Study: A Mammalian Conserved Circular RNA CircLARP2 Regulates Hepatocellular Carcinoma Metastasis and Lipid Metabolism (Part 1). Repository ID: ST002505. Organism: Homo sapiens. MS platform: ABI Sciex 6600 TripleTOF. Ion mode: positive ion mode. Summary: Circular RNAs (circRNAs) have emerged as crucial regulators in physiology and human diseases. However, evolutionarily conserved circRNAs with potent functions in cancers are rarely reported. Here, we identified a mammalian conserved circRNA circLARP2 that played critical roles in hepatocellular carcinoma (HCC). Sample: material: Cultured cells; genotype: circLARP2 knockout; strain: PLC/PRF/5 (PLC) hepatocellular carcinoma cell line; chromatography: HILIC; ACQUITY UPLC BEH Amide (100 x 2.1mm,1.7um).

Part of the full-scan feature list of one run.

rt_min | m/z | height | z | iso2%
16.39 | 625.517 | 4.5e6 | 1 | -
16.39 | 463.429 | 4.4e6 | 1 | -
16.39 | 550.591 | 4.0e6 | 1 | -
16.39 | 413.268 | 3.8e6 | - | -
16.39 | 657.486 | 3.8e6 | 1 | -
16.39 | 617.455 | 3.7e6 | - | -
16.39 | 521.362 | 3.6e6 | 1 | -
16.39 | 679.616 | 3.5e6 | - | -
16.39 | 842.722 | 3.5e6 | 1 | -
16.39 | 950.795 | 3.5e6 | 1 | -
16.39 | 381.241 | 3.3e6 | - | -
16.39 | 495.346 | 3.2e6 | - | -
16.39 | 205.085 | 3.2e6 | - | -
16.39 | 271.241 | 3.1e6 | - | -
16.39 | 563.408 | 3.0e6 | - | -
16.39 | 994.783 | 3.0e6 | - | -
16.39 | 776.747 | 2.9e6 | 1 | -
16.39 | 793.611 | 2.9e6 | 1 | -
16.39 | 968.768 | 2.8e6 | - | -
16.39 | 533.507 | 2.7e6 | - | -
16.39 | 543.491 | 2.6e6 | - | -
16.39 | 353.319 | 2.5e6 | - | -
16.39 | 217.194 | 2.5e6 | - | -
16.39 | 203.179 | 2.5e6 | - | -
16.39 | 799.637 | 2.4e6 | - | -
16.39 | 407.366 | 2.4e6 | - | -
16.39 | 711.532 | 2.3e6 | - | -
16.39 | 475.429 | 2.3e6 | - | -
16.39 | 396.370 | 2.2e6 | - | -
16.39 | 277.143 | 2.1e6 | - | -
16.39 | 367.226 | 2.1e6 | - | -
16.39 | 663.627 | 2.1e6 | - | -
16.39 | 285.257 | 2.1e6 | - | -
16.39 | 317.174 | 2.0e6 | - | -
16.39 | 273.257 | 2.0e6 | - | -
16.39 | 299.273 | 2.0e6 | - | -
16.39 | 299.163 | 1.9e6 | - | -
16.39 | 385.236 | 1.9e6 | - | -
16.39 | 564.411 | 1.9e6 | - | -
16.39 | 491.461 | 1.8e6 | - | -
16.39 | 612.556 | 1.8e6 | - | -
16.39 | 753.714 | 1.8e6 | - | -
16.39 | 423.397 | 1.7e6 | - | -
16.39 | 599.554 | 1.7e6 | - | -
16.39 | 211.096 | 1.6e6 | - | -
16.39 | 209.080 | 1.6e6 | - | -
16.39 | 772.620 | 1.5e6 | - | -
16.41 | 781.611 | 2.5e7 | 1 | 20
16.41 | 467.315 | 2.0e7 | 1 | -
16.41 | 739.564 | 1.5e7 | 1 | 21
16.41 | 509.362 | 1.2e7 | 1 | -
16.41 | 659.502 | 1.2e7 | 1 | 16
16.41 | 237.112 | 1.1e7 | 1 | -
16.41 | 441.299 | 1.0e7 | 1 | -
16.41 | 373.237 | 8.8e6 | 1 | -
16.41 | 831.663 | 7.7e6 | 1 | 24
16.41 | 613.569 | 7.4e6 | 1 | -
16.41 | 263.127 | 7.0e6 | - | -
16.41 | 815.698 | 6.8e6 | - | -
16.41 | 788.614 | 6.4e6 | - | -
16.41 | 667.616 | 6.3e6 | 1 | 20
16.41 | 813.683 | 5.5e6 | 1 | -
16.41 | 507.346 | 5.3e6 | 1 | -
16.41 | 327.304 | 5.2e6 | - | -
16.41 | 746.604 | 5.1e6 | 1 | -
16.41 | 732.552 | 5.1e6 | - | -
16.41 | 758.736 | 5.0e6 | 1 | -
16.41 | 409.382 | 4.8e6 | - | -
16.41 | 531.492 | 4.2e6 | 1 | -
16.41 | 219.101 | 4.2e6 | - | -
16.41 | 643.471 | 4.0e6 | 1 | -
16.41 | 231.101 | 4.0e6 | - | -
16.41 | 481.330 | 4.0e6 | - | -
16.41 | 699.534 | 3.8e6 | 1 | -
16.41 | 449.413 | 3.4e6 | - | -
16.41 | 725.548 | 3.3e6 | 1 | -
16.41 | 341.320 | 3.2e6 | - | -
16.41 | 439.283 | 3.1e6 | - | -
16.41 | 995.789 | 3.1e6 | 1 | -
16.41 | 427.283 | 3.0e6 | - | -
16.41 | 235.096 | 3.0e6 | - | -
16.41 | 275.127 | 2.8e6 | - | -
16.41 | 944.767 | 2.8e6 | 1 | -
16.41 | 313.288 | 2.7e6 | - | -
16.41 | 493.330 | 2.3e6 | - | -
16.41 | 367.335 | 2.3e6 | - | -
16.41 | 906.732 | 2.2e6 | - | -
16.41 | 231.210 | 2.2e6 | - | -
16.41 | 653.600 | 2.1e6 | - | -
16.41 | 964.809 | 2.1e6 | 1 | -
16.41 | 421.382 | 2.0e6 | - | -
16.41 | 623.502 | 2.0e6 | - | -
16.41 | 718.573 | 2.0e6 | - | -
16.41 | 746.568 | 2.0e6 | - | -
16.41 | 435.398 | 1.9e6 | - | -
16.41 | 611.554 | 1.9e6 | - | -
16.41 | 449.304 | 1.9e6 | - | -
16.41 | 606.653 | 1.8e6 | - | -
16.41 | 489.445 | 1.8e6 | - | -
16.41 | 355.335 | 1.8e6 | - | -
